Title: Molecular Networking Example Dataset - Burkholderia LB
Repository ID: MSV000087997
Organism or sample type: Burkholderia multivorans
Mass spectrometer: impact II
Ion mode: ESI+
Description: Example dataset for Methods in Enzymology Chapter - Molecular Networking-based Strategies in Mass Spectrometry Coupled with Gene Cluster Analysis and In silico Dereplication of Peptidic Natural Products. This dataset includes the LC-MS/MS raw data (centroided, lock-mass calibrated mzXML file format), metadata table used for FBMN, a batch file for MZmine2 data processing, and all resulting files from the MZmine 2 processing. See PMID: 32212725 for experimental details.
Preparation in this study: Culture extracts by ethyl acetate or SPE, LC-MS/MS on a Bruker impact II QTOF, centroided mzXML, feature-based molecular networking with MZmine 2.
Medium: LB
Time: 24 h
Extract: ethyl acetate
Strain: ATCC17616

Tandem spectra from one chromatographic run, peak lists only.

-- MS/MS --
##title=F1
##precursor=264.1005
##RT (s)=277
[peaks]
120.0798[15], 182.0488[29]
262.0978[57], 264.1014[100]

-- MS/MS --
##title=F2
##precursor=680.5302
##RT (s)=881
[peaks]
231.1426[10], 240.1476[1]
350.2575[49], 353.2654[100]
359.2628[1], 387.2423[2]
515.3955[21]

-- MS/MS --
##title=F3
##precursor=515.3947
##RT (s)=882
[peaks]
71.0845[4], 85.1001[6]
112.0275[29], 121.0327[4]
131.0009[14], 223.0491[26]
231.1428[49], 295.1944[23]
313.2059[13], 350.2574[100]
387.2420[22], 515.3954[36]

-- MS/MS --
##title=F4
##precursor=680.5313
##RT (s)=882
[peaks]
231.1426[7], 313.2729[1]
350.2578[47], 353.2659[100]
354.2697[15], 359.2640[1]
387.2425[2], 515.3956[20]

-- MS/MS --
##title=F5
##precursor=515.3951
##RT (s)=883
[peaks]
71.0850[4], 95.0849[7]
112.0274[33], 131.0011[17]
223.0486[29], 231.1432[48]
295.1948[26], 313.2040[15]
331.2155[11], 350.2576[100]
387.2427[21], 515.3965[43]

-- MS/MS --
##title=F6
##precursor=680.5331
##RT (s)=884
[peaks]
115.0855[1], 231.1425[9]
240.1477[1], 350.2579[48]
353.2661[100], 359.2633[1]
387.2419[2], 515.3961[21]

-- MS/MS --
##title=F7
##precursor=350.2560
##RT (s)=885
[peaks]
85.1012[7], 95.0846[11]
112.0274[30], 131.0009[100]
223.0484[16], 295.1931[65]
313.2045[47], 331.2146[32]
350.2567[89]

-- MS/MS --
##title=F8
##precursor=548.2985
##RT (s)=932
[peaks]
83.0481[5], 119.0849[100]
133.0643[14], 531.2717[20]

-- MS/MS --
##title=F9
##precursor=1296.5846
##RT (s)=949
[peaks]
637.3066[7], 659.2879[100]
660.2911[34], 677.2948[1]
974.9464[3], 977.4373[11]
1293.5879[7], 1294.1007[6]
1294.5962[5], 1296.5913[38]

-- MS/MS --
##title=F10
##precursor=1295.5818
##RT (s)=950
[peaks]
637.3040[9], 659.2869[100]
660.2895[35], 975.4550[4]
977.9370[13], 1293.5856[11]
1295.5828[51]

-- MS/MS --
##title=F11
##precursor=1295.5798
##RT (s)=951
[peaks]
637.3053[8], 659.2859[100]
660.2892[33], 975.4559[4]
977.9363[16], 1293.5968[7]
1295.5840[51]

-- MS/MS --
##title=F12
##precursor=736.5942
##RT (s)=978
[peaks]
245.1590[3], 378.2887[31]
381.2968[100], 557.4410[16]

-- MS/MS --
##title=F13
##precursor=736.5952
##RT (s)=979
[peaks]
245.1587[3], 378.2897[33]
381.2978[100], 557.4439[15]

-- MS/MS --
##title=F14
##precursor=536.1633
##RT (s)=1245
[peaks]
73.0456[34], 147.0648[53]
149.0441[39], 207.0315[9]
221.0839[14], 225.0423[8]
281.0505[100], 299.0612[65]
326.9653[15], 344.9765[12]
415.0357[9], 503.1070[22]
519.1380[16], 536.1649[13]
